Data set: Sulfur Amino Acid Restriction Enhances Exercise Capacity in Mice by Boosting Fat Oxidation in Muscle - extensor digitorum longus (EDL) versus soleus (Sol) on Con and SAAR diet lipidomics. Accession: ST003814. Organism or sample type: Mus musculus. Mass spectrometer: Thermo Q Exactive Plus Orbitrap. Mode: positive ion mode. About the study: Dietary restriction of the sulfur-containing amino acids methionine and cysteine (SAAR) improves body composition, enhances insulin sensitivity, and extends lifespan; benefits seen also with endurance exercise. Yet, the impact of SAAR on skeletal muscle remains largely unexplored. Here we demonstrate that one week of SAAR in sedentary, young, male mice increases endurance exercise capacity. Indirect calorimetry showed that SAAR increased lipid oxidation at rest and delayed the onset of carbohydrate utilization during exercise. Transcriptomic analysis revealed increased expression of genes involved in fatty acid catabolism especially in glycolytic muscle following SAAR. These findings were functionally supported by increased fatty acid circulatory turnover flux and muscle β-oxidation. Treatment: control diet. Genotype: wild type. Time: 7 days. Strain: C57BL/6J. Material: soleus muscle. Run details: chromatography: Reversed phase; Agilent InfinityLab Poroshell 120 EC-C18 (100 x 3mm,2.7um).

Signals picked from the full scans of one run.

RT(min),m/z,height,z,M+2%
16.50,874.760,8.5e4,-,-
16.50,792.735,7.9e4,-,-
16.50,341.174,7.4e4,-,-
16.53,339.289,6.2e5,1,-
16.53,810.680,5.9e5,1,-
16.53,646.612,4.2e5,1,-
16.53,628.601,1.1e5,-,-
16.53,709.580,7.6e4,-,-
16.53,642.343,7.0e4,-,-
16.55,340.348,2.5e5,-,-
16.55,792.627,1.3e5,-,-
16.55,352.320,1.0e5,-,-
16.55,311.313,9.9e4,-,-
16.55,726.019,8.1e4,-,-
16.57,490.388,4.0e5,-,-
16.57,720.649,2.4e5,1,-
16.57,764.638,1.7e5,1,-
16.57,746.326,1.6e5,-,-
16.57,739.412,1.4e5,-,-
16.57,795.473,1.1e5,-,-
16.57,700.671,1.0e5,-,-
16.57,752.538,1.0e5,-,-
16.57,650.004,9.3e4,-,-
16.57,610.184,7.4e4,-,-
16.60,603.534,3.4e5,1,-
16.60,758.604,1.7e5,-,-
16.60,691.527,1.6e5,-,-
16.60,692.703,1.5e5,-,-
16.60,712.608,1.5e5,-,-
16.60,658.510,9.9e4,-,-
16.60,564.429,9.3e4,-,-
16.60,778.590,8.2e4,-,-
16.60,628.511,6.8e4,-,-
16.60,804.718,6.7e4,-,-
16.62,734.810,3.6e5,1,-
16.62,600.556,1.4e5,-,-
16.62,767.442,1.2e5,-,-
16.62,615.580,1.1e5,-,-
16.62,710.713,9.5e4,-,-
16.64,744.649,1.6e5,-,-
